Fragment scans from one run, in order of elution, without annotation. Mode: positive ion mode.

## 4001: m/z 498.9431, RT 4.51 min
108.0225 500; 143.0825 500; 168.9999 500; 188.9246 500; 191.9948 500; 201.9007 1000; 215.0914 500; 239.1102 1000; 243.7263 500; 252.0635 500; 270.0308 500; 272.1828 500; 274.0571 500; 284.1668 500; 285.1555 500; 296.9608 500; 308.1415 500; 312.9311 500; 339.0667 500; 341.0856 500; 359.0566 500; 368.0250 500; 369.6796 500; 372.9536 1000; 377.0249 500; 384.0183 500; 385.9899 500; 393.2718 500; 398.0267 500; 412.9342 500; 414.9099 500; 416.9793 1000; 417.0941 500; 437.0423 500; 454.9500 1000; 490.1811 1000

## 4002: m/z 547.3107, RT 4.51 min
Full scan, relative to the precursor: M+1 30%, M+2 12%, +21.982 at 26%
70.0723 194; 127.0854 194; 132.1024 387; 155.0849 387; 172.1127 194; 184.0767 194; 209.1333 194; 212.1152 387; 213.1254 194; 229.1097 194; 243.2570 194; 254.1563 387; 265.1777 194; 283.1844 1000; 305.1465 194; 311.1833 968; 329.0595 194; 335.6774 194; 353.1664 194; 353.6658 194; 354.2316 581; 382.2357 581; 394.0358 194; 395.8931 194; 445.0228 194; 455.0339 194; 465.1534 387; 473.7953 194; 481.0359 194; 487.0529 387; 488.1545 194; 499.0858 194; 501.2892 194; 506.0043 194; 506.2003 194; 547.3143 774

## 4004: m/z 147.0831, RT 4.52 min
43.0118 214; 44.0540 214; 45.0333 214; 46.0480 214; 46.9459 214; 48.0384 214; 49.9655 214; 52.0572 214; 55.0237 214; 56.0511 500; 58.0488 214; 59.0899 250; 60.0879 250; 64.9281 1000; 65.0414 214; 66.0735 214; 68.0043 214; 69.0256 214; 71.0746 250; 84.0852 1000; 86.1024 250; 87.9022 250; 91.0634 250; 92.0558 250; 93.0726 214; 93.9233 214; 94.0514 214; 97.9953 214; 102.9336 250; 105.9597 214; 108.9622 214; 113.9426 214; 117.0751 214; 118.0733 214; 119.9021 750; 123.0885 250

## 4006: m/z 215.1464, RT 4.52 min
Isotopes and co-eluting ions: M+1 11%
70.0675 1000; 98.9772 69; 154.9361 52

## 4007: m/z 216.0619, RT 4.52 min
70.0640 1000; 71.0687 542; 84.9975 79; 98.9786 157; 112.9233 157; 155.9436 79

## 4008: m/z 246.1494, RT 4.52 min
56.9702 112; 60.0858 112; 70.0664 335; 72.0817 223; 74.0264 112; 81.9940 112; 85.0312 649; 86.0985 1000; 96.9187 112; 98.9855 223; 103.0077 447; 103.9771 112; 113.0054 112; 116.0691 112; 129.9292 112; 133.0506 112; 136.0665 112; 140.9855 112; 141.9835 112; 143.0152 112; 145.0544 112; 146.9239 112; 148.0162 112; 149.0318 112; 153.0092 96; 153.9389 96; 154.9274 112; 155.0814 96; 155.9401 96; 157.1005 96; 159.0140 112; 163.8061 96; 163.9681 96; 164.9286 96; 191.0204 112; 204.0170 112

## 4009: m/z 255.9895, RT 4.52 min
56.9670 192; 60.9571 192; 83.0036 96; 84.0015 192; 86.1037 288; 87.0990 192; 89.0602 96; 98.9758 1000; 104.0530 96; 110.0756 96; 112.0097 96; 112.9218 96; 118.0168 96; 119.8421 96; 130.0990 96; 139.9362 96; 142.9346 96; 147.0500 96; 152.0407 192; 153.0787 96; 154.0662 96; 154.9379 764; 158.9290 96; 161.0443 96; 168.0858 96; 169.0913 385; 170.0557 192; 172.9507 288; 174.0503 96; 179.0679 96; 180.0603 192; 185.1211 96; 187.0997 192; 196.9511 288; 214.9595 480; 238.9690 192

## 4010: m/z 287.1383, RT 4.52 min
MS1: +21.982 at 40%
56.9660 667; 62.9571 333; 74.9616 333; 81.9978 667; 86.0985 667; 91.8739 333; 97.9925 667; 98.9758 333; 102.9578 333; 104.0100 333; 112.0082 333; 126.0325 333; 128.0744 333; 135.0749 333; 135.9436 333; 138.0276 333; 140.0493 333; 142.0220 333; 144.0187 333; 154.0191 333; 154.9361 667; 159.0353 333; 160.9712 333; 167.0798 333; 170.0576 667; 187.0305 333; 188.0120 1000; 196.9472 333; 200.0379 333; 204.0230 333; 204.9816 333; 214.9656 667; 218.9483 333; 226.0863 333; 227.0150 333; 266.0182 333

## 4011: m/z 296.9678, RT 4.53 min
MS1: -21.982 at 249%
50.0162 66; 87.1029 66; 89.0682 66; 93.0306 66; 98.9772 131; 112.9218 66; 117.9710 66; 120.0853 131; 132.1008 66; 154.9379 262; 156.0402 66; 170.0576 66; 172.9526 66; 178.8742 66; 194.0625 131; 194.8916 56; 195.0191 56; 195.8226 56; 195.9761 56; 196.9492 385; 197.1247 56; 197.8792 56; 204.0471 56; 212.0763 56; 212.9942 66; 214.1772 56; 214.9595 1000; 216.2761 56; 219.2583 56; 219.9268 56; 220.0706 56; 222.8963 56; 237.0264 66; 252.1952 66; 271.1057 66; 281.0647 66

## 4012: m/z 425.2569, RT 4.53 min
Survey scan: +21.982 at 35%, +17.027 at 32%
70.0687 800; 72.0829 400; 86.1011 400; 87.1042 200; 104.9769 200; 116.0676 200; 129.1678 200; 169.1315 200; 172.9489 200; 174.0466 200; 197.1366 200; 204.0511 200; 206.9421 200; 213.1357 1000; 214.9574 200; 230.9171 400; 232.9783 200; 242.0005 200; 244.0621 200; 252.9814 200; 253.0909 200; 256.0980 200; 256.7686 200; 258.2842 200; 270.0608 200; 276.0756 200; 294.9638 200; 303.2346 200; 310.2296 400; 312.1187 200; 323.9579 200; 324.1400 400; 328.0406 200; 344.7395 200; 363.0381 200; 384.1450 400

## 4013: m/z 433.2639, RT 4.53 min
86.1011 500; 129.1071 750; 131.1092 250; 146.0734 500; 147.1182 500; 148.1547 250; 153.1065 250; 174.0726 250; 203.0406 250; 214.9574 250; 216.9918 250; 218.9483 250; 227.8224 250; 242.2039 250; 244.0292 1000; 256.9624 500; 260.2121 1000; 270.0354 250; 276.0779 250; 278.1156 250; 286.0343 1000; 287.0334 250; 287.1644 250; 288.0009 250; 301.1604 500; 302.0562 500; 312.9037 250; 313.0778 500; 314.0384 250; 320.0188 250; 329.0519 250; 331.0178 250; 332.0516 250; 338.0789 250; 339.0926 250; 433.2664 750

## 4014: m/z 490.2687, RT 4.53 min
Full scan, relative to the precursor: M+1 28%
72.0829 1000; 74.0687 200; 86.0972 400; 143.0842 400; 215.0975 200; 231.0902 400; 240.1436 200; 244.0314 200; 249.1203 200; 262.1290 200; 272.3080 200; 286.1555 200; 314.9431 200; 330.1669 400; 332.0695 200; 345.9983 200; 350.0595 200; 352.1319 200; 357.1896 200; 357.8114 171; 359.0353 200; 359.2590 171; 360.1840 171; 360.9525 171; 362.1417 200; 363.4372 171; 364.0779 171; 364.1985 171; 364.3407 171; 365.0412 200; 367.3217 171; 368.0466 171; 368.2326 171; 368.7938 171; 433.1084 200; 472.2670 400

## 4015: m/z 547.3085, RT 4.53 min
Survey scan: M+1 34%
70.0628 129; 127.0918 129; 155.0866 257; 160.0080 64; 171.1240 129; 172.1219 64; 190.1241 64; 196.9708 64; 203.9788 64; 212.1111 322; 226.1688 64; 228.1407 64; 237.1367 64; 254.1563 129; 265.1708 257; 266.1535 64; 283.1892 1000; 283.2909 64; 311.1883 709; 314.1654 64; 316.0964 64; 330.0571 64; 336.2287 64; 337.2061 129; 354.2369 322; 364.1958 64; 370.2310 64; 375.1634 64; 382.2192 257; 443.0061 64; 465.1565 64; 472.1815 64; 487.0652 64; 489.1611 64; 490.2932 64; 529.2836 129

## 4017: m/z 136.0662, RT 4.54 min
43.0561 55; 44.0643 55; 45.0559 55; 45.9594 55; 52.0552 55; 55.0331 55; 57.0223 55; 58.9981 55; 60.9155 55; 62.8913 55; 65.0404 127; 66.9251 55; 67.0366 64; 67.9580 55; 71.9684 55; 74.0010 55; 74.9227 55; 76.0166 55; 77.0407 64; 82.9103 55; 90.0484 55; 91.0554 127; 92.0303 255; 92.9575 55; 94.0460 191; 97.0433 55; 99.1073 55; 106.0814 55; 109.0151 127; 112.0172 55; 117.1528 55; 118.1574 55; 119.0389 1000; 119.9884 55; 120.8520 55; 136.0682 606

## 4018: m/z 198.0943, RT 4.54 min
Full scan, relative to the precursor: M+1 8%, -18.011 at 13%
54.9883 56; 96.0587 736; 98.9786 1000; 138.0690 696

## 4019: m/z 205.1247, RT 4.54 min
55.0560 88; 60.0455 44; 71.9517 44; 72.0805 944; 91.0568 66; 96.0574 88; 98.9772 316; 115.0585 88; 117.0737 195; 118.0688 1000; 130.0639 88; 132.0831 378; 138.0706 158; 142.0690 66; 143.0775 190; 144.0829 190; 146.0650 836; 149.0285 44; 155.0675 44; 159.0975 141; 170.0687 88; 188.0835 66

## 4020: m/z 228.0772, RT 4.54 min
55.0540 68; 56.9692 68; 71.0675 136; 72.0817 68; 84.0904 136; 87.0256 68; 96.9451 68; 98.9814 136; 103.0035 68; 114.9364 68; 118.0718 136; 120.9633 68; 124.9416 68; 125.9884 68; 127.0285 68; 127.9584 136; 132.0863 68; 138.0376 68; 144.0896 68; 145.9292 68; 146.0566 136; 154.0733 68; 159.1028 58; 161.1889 58; 161.9517 58; 164.1140 68; 165.0642 58; 169.9752 68; 171.8879 68; 172.9065 68; 182.0745 68; 183.0809 68; 184.0539 68; 186.0364 136; 210.0633 136; 228.0772 1000

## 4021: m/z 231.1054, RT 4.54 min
54.9872 83; 56.0522 83; 56.9681 83; 71.9529 167; 77.0456 83; 83.0626 83; 84.0466 1000; 85.0287 167; 98.9772 712; 99.9823 417; 105.9468 83; 107.9670 83; 109.0181 167; 118.0779 83; 125.0484 83; 130.0558 800; 138.0277 83; 147.0808 83; 151.8225 83; 153.0302 71; 153.8466 71; 154.0175 83; 154.9380 71; 156.1123 71; 161.0605 71; 162.0894 71; 171.0672 83; 172.0188 83; 174.1116 83; 177.1830 83; 182.0650 83; 196.9749 83; 200.1275 83; 213.9964 167; 223.7554 83; 228.0730 83

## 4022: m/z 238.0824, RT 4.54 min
56.0554 250; 69.0362 250; 84.0466 500; 86.1038 250; 87.0531 250; 88.0789 250; 89.0324 250; 98.9730 500; 106.8470 250; 106.9763 250; 110.0270 250; 125.0799 250; 126.0578 1000; 128.0761 250; 138.0194 250; 146.0685 250; 150.9873 250; 152.9293 500; 156.0771 250; 159.8624 214; 162.9386 214; 163.9988 214; 165.0714 214; 165.9428 214; 166.0986 250; 170.0540 214; 170.1640 214; 171.0561 214; 171.8271 214; 172.0520 214; 172.2105 214; 174.0875 500; 182.2091 250; 184.0101 250; 196.9256 250; 211.1524 250

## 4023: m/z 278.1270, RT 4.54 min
43.9245 250; 56.0501 500; 78.9858 250; 84.0479 750; 98.9772 1000; 99.9809 500; 102.9722 250; 104.0574 1000; 111.0821 250; 112.9278 250; 113.0698 250; 122.0632 500; 130.0607 250; 147.0842 250; 153.0962 250; 161.0694 250; 167.9348 250; 169.0914 214; 170.8614 214; 171.0580 214; 172.0501 214; 174.0579 250; 175.1926 214; 176.0232 214; 176.9642 214; 177.1007 214; 180.9479 214; 183.8061 214; 185.1040 214; 185.8927 214; 186.8923 250; 201.0072 250; 203.1088 250; 207.7902 250; 242.9855 250; 250.0841 250

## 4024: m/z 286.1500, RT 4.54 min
67.9823 185; 70.0641 1000; 86.1051 185; 98.9800 185; 112.9264 185; 116.0783 185; 118.0657 185; 119.0865 93; 121.0468 93; 127.0935 93; 135.0652 93; 139.0218 93; 140.9172 185; 147.0161 185; 154.0768 93; 154.9398 516; 155.0902 93; 156.0140 93; 156.9510 370; 158.0321 93; 160.0526 278; 169.1407 185; 170.0485 93; 172.0170 93; 172.9472 885; 173.1006 185; 174.0264 93; 176.0363 93; 180.0077 93; 184.9454 278; 186.0383 185; 190.0196 93; 204.0392 518; 223.0832 370; 240.1089 185; 268.0325 278

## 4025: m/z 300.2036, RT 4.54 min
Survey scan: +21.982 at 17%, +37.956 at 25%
56.9597 97; 70.0664 1000; 71.0853 97; 76.9285 97; 86.1051 292; 89.0629 97; 98.9786 486; 100.9867 97; 107.0927 97; 112.9234 97; 116.0798 97; 124.0400 97; 125.0987 97; 132.1057 194; 141.1058 292; 152.0616 194; 154.9363 194; 160.0383 97; 163.1612 97; 165.0082 97; 168.0532 194; 169.0786 97; 170.0577 194; 171.2014 97; 172.9490 389; 173.0969 97; 182.9935 97; 187.1114 97; 196.7699 97; 196.9513 389; 198.9820 97; 204.0332 97; 212.0028 97; 214.9658 912; 241.0332 194; 258.9805 194

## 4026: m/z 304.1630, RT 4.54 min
44.0531 333; 58.0670 667; 61.0098 333; 74.0615 1000; 86.0686 333; 98.9758 667; 104.9755 333; 107.0839 333; 113.0608 333; 115.0404 333; 116.0783 333; 119.9253 333; 129.0720 333; 130.9372 333; 143.0221 333; 151.0357 333; 154.0890 333; 154.9345 333; 156.9475 333; 158.9344 333; 163.1684 333; 170.0559 333; 172.9490 333; 173.0618 333; 176.9941 333; 183.0410 333; 188.0121 333; 190.0371 333; 196.9178 333; 197.0973 333; 198.0336 333; 198.9701 333; 200.9475 333; 202.9446 667; 205.0462 333; 259.0303 667

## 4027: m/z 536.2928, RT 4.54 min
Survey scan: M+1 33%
86.0999 372; 92.0424 186; 132.1073 186; 147.0774 186; 153.8222 93; 155.0850 512; 171.1186 93; 173.1395 186; 184.0749 93; 201.1368 372; 210.1916 93; 221.0977 186; 223.0580 93; 240.1830 279; 242.1231 186; 258.1467 186; 268.1751 1000; 269.1265 279; 280.2056 93; 281.0626 736; 310.1902 186; 326.9778 186; 327.2217 186; 337.1986 372; 341.0444 186; 355.2165 557; 359.0436 186; 373.2199 279; 388.2272 186; 389.2108 186; 415.0591 372; 439.2489 186; 463.1766 186; 490.2842 186; 503.1288 279; 518.2681 279

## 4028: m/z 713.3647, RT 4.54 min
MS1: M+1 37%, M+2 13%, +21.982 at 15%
203.1048 101; 227.1083 101; 245.1217 50; 256.3232 50; 267.1474 101; 268.1682 50; 281.0602 101; 282.1497 50; 286.1486 151; 299.0766 50; 304.1753 50; 310.1556 101; 318.1864 101; 319.3180 50; 327.1531 50; 327.8932 50; 328.1605 399; 332.1722 50; 337.2037 101; 340.7771 50; 346.1738 101; 350.1938 101; 368.1925 101; 411.2086 101; 429.2188 720; 447.2346 151; 469.2547 202; 486.2348 101; 490.2842 50; 502.2686 50; 512.2516 101; 530.2673 1000; 536.3038 101; 651.3222 101; 677.3545 416; 695.3732 151

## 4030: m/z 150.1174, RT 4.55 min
56.0511 686; 61.0131 1000; 74.0275 93; 87.0281 62

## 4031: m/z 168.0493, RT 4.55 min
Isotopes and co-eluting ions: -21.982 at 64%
40.9927 83; 42.0258 83; 43.0321 248; 44.0522 248; 45.0351 83; 45.9765 83; 53.0382 165; 54.9851 83; 56.0521 717; 57.9898 83; 59.0488 248; 61.0120 1000; 67.0561 83; 70.9952 83; 74.0275 165; 75.0260 83; 77.0098 83; 78.0430 83; 84.0671 83; 84.9987 165; 86.0007 165; 87.0281 165; 88.0788 83; 93.0400 83; 94.0758 248; 95.0544 83; 102.0599 165; 103.0605 165; 104.0587 248; 105.0618 413; 108.0136 330; 113.0024 165; 120.0837 607; 121.0853 330; 122.0925 413; 126.0277 165

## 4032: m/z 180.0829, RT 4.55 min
41.0359 87; 45.0351 204; 56.9659 1000; 57.0710 102; 81.0372 102; 83.0702 87; 86.0789 102; 89.0602 102; 96.0627 102; 103.0547 102; 120.0806 102; 121.0760 102; 123.0323 87; 125.0482 87; 125.9046 87; 126.0198 102; 126.9064 87; 127.8772 87; 129.0511 87; 129.9884 87; 133.0570 87; 134.0982 87; 134.8217 87; 134.9572 87; 137.1110 87; 140.0692 87; 144.9798 87; 146.1192 87; 146.8182 102; 148.8997 87; 149.0746 87; 150.0577 87; 151.0216 87; 165.1560 102; 166.1454 102; 177.9693 102

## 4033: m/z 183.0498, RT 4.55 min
42.0331 70; 43.0321 70; 44.0494 245; 48.9534 70; 54.9861 163; 56.9659 245; 58.0284 82; 73.0453 245; 73.9526 82; 82.9959 245; 84.0014 245; 85.0273 82; 98.0453 82; 98.9743 163; 99.9793 245; 100.9837 1000; 102.0755 82; 108.0136 245; 108.9988 408; 110.0799 82; 111.0020 245; 112.0066 245; 118.9928 163; 122.9793 82; 124.0304 82; 126.0277 327; 133.0959 70; 135.1336 70; 136.0107 327; 137.0847 82; 138.1035 70; 138.8179 70; 140.9053 70; 141.0756 70; 142.0420 82; 176.8985 82

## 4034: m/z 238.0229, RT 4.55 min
56.9659 667; 59.0488 667; 74.0602 333; 74.9250 333; 81.8781 333; 87.0451 667; 89.0495 333; 100.9739 333; 104.0458 333; 109.0033 333; 119.0664 333; 125.0090 667; 125.9930 1000; 144.8834 333; 146.0631 286; 147.0704 667; 148.0452 286; 149.9338 286; 151.8085 286; 152.0839 333; 152.9726 333; 155.0655 286; 155.9769 286; 158.9572 286; 159.9724 286; 161.0888 286; 162.1178 286; 163.1951 286; 163.9752 333; 167.1269 286; 170.0574 333; 174.0854 333; 179.7869 333; 190.9057 667; 196.9924 333; 229.8206 333

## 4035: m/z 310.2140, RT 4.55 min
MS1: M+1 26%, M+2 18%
56.9649 250; 57.0721 250; 72.9625 500; 83.0740 250; 84.9962 250; 86.1023 250; 95.0914 250; 96.9712 250; 98.9827 500; 101.0600 500; 109.8486 250; 122.0708 500; 124.0429 250; 126.0671 250; 130.0685 250; 131.0561 250; 134.0624 250; 140.0442 250; 149.0969 500; 152.0735 500; 162.0606 250; 168.0712 250; 170.0593 1000; 171.0706 500; 177.9281 250; 178.0818 250; 179.0208 250; 180.0753 1000; 181.8278 250; 184.0060 500; 188.0658 500; 198.0788 500; 206.9500 250; 236.1357 500; 246.0552 500; 310.2170 750

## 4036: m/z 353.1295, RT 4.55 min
86.1023 244; 102.0358 244; 114.0340 122; 118.0915 122; 126.0576 488; 127.0188 122; 128.0536 366; 131.8391 122; 132.1104 244; 136.0779 122; 138.0572 488; 142.0035 122; 144.0759 488; 147.0158 244; 154.9325 122; 157.9983 122; 160.0488 244; 164.8979 122; 167.1196 244; 168.0730 122; 168.1805 122; 170.0538 244; 173.0172 122; 174.0650 488; 179.0302 122; 182.9913 122; 186.0860 244; 188.0157 366; 190.0174 122; 197.1226 244; 198.9857 1000; 204.0429 366; 206.0150 244; 216.9999 122; 312.0688 707; 330.0850 244

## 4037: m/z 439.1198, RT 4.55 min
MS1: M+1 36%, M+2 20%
81.0296 500; 134.9980 500; 165.0206 500; 188.0099 500; 198.9738 500; 204.0450 1000; 210.0569 500; 243.0947 500; 252.8874 500; 257.7445 500; 273.0412 500; 294.9732 500; 296.9776 500; 299.9980 500; 308.0155 500; 312.0465 500; 312.9433 1000; 328.0455 500; 334.0981 500; 336.0043 500; 341.1425 1000; 350.0330 500; 353.2322 500; 356.9796 1000; 359.1576 1000; 376.9565 500; 377.2512 500; 379.0467 500; 396.1278 500; 397.8134 500; 397.9704 500; 399.4914 500; 409.8582 500; 421.1102 1000; 421.2660 1000; 428.0020 500

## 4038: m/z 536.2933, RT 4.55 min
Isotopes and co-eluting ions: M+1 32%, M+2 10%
70.0663 156; 86.0984 208; 136.0779 104; 147.0670 156; 148.1358 104; 155.0865 597; 165.1921 52; 165.8883 52; 171.1202 52; 182.0894 52; 183.1168 52; 186.8171 52; 201.1325 104; 215.1489 52; 221.0953 104; 223.0682 104; 240.1761 156; 258.1598 52; 268.1748 747; 269.1261 208; 269.2806 52; 281.0645 575; 292.1704 52; 299.0956 52; 326.9824 104; 327.2188 260; 337.2033 208; 341.0309 156; 355.2107 328; 373.2249 104; 382.2273 52; 386.0035 52; 415.0528 350; 503.1187 156; 518.2866 156; 536.2933 1000

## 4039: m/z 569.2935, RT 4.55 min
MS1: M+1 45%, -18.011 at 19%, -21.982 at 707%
86.0958 56; 96.1247 56; 155.0900 56; 213.1253 56; 230.1232 56; 258.1508 56; 260.1213 56; 268.1863 56; 269.1307 56; 275.1492 56; 281.0692 112; 337.2007 56; 339.2503 56; 341.0335 56; 355.2292 56; 382.1339 48; 385.6667 48; 386.0559 48; 389.0550 48; 389.2102 56; 393.1907 48; 404.2103 56; 407.9400 56; 410.9914 56; 415.0700 56; 422.2213 112; 438.7095 56; 440.4951 56; 458.2440 56; 483.9868 56; 487.0463 56; 509.0688 56; 528.2136 112; 536.3030 167; 567.5300 56; 569.2957 1000

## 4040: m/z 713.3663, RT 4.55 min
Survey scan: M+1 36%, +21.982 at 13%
185.1019 59; 267.1424 59; 328.1600 128; 346.1707 78; 368.2000 78; 411.2108 78; 429.2095 480; 447.2191 144; 512.2795 78; 530.2698 1000; 677.3425 241

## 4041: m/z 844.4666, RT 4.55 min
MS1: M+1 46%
132.0878 92; 194.8679 92; 203.1005 92; 227.0741 92; 245.1236 92; 249.9326 92; 255.7651 92; 267.1309 92; 287.1404 92; 310.1601 92; 322.1566 92; 328.1677 184; 337.3246 92; 341.0102 184; 342.2778 92; 346.1811 184; 356.9822 92; 368.2027 184; 398.6829 92; 411.1994 368; 429.2240 368; 437.8945 92; 447.2310 368; 502.2805 92; 504.2604 92; 507.5004 92; 512.2604 92; 530.2731 1000; 539.6083 92; 540.3953 92; 548.2777 458; 559.6927 92; 570.3156 92; 677.3425 368; 695.3796 276; 713.3608 901

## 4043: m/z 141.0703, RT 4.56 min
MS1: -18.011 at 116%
81.0473 1000; 95.0639 473; 123.0619 221

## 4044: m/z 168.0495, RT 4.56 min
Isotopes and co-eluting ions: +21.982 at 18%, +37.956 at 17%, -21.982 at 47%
42.0358 93; 43.0293 370; 44.0503 463; 45.0370 93; 54.0346 93; 59.0509 278; 60.9626 93; 67.0561 93; 79.0469 93; 81.0461 513; 84.9962 185; 85.9772 93; 87.0819 185; 89.0615 93; 91.0553 185; 94.0690 185; 95.0626 185; 103.0562 463; 104.0630 278; 105.0647 278; 108.0136 463; 108.9974 185; 110.0431 93; 113.0039 278; 113.9650 79; 115.9828 79; 120.0852 1000; 121.0930 93; 122.0910 463; 123.0635 93; 126.0229 729; 127.0109 93; 141.9868 93; 150.0560 185; 151.0268 93; 168.0511 93

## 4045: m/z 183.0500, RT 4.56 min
40.0089 97; 43.0275 97; 44.0512 194; 54.9892 97; 56.9829 194; 58.0348 97; 67.0342 97; 71.9469 97; 73.0417 484; 73.9477 194; 82.0155 97; 83.0010 387; 84.0027 387; 93.0739 97; 94.0554 97; 98.9911 290; 99.9807 194; 100.9739 1000; 102.0826 290; 108.0166 290; 108.9988 387; 110.0726 97; 111.0079 97; 112.0111 97; 112.9695 97; 120.0929 97; 121.0930 97; 122.0413 97; 123.0448 97; 124.0492 83; 125.9157 83; 126.0245 659; 126.9681 83; 136.0074 194; 137.0797 194; 142.0403 97

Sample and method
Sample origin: Homo sapiens
Mass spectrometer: ABI Sciex 6600 TripleTOF
Material: breast cancer cells
Genotype: YEATS4 knockdown
Strain: MCF-7
Sample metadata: sample source: MCF-7 cell
Study: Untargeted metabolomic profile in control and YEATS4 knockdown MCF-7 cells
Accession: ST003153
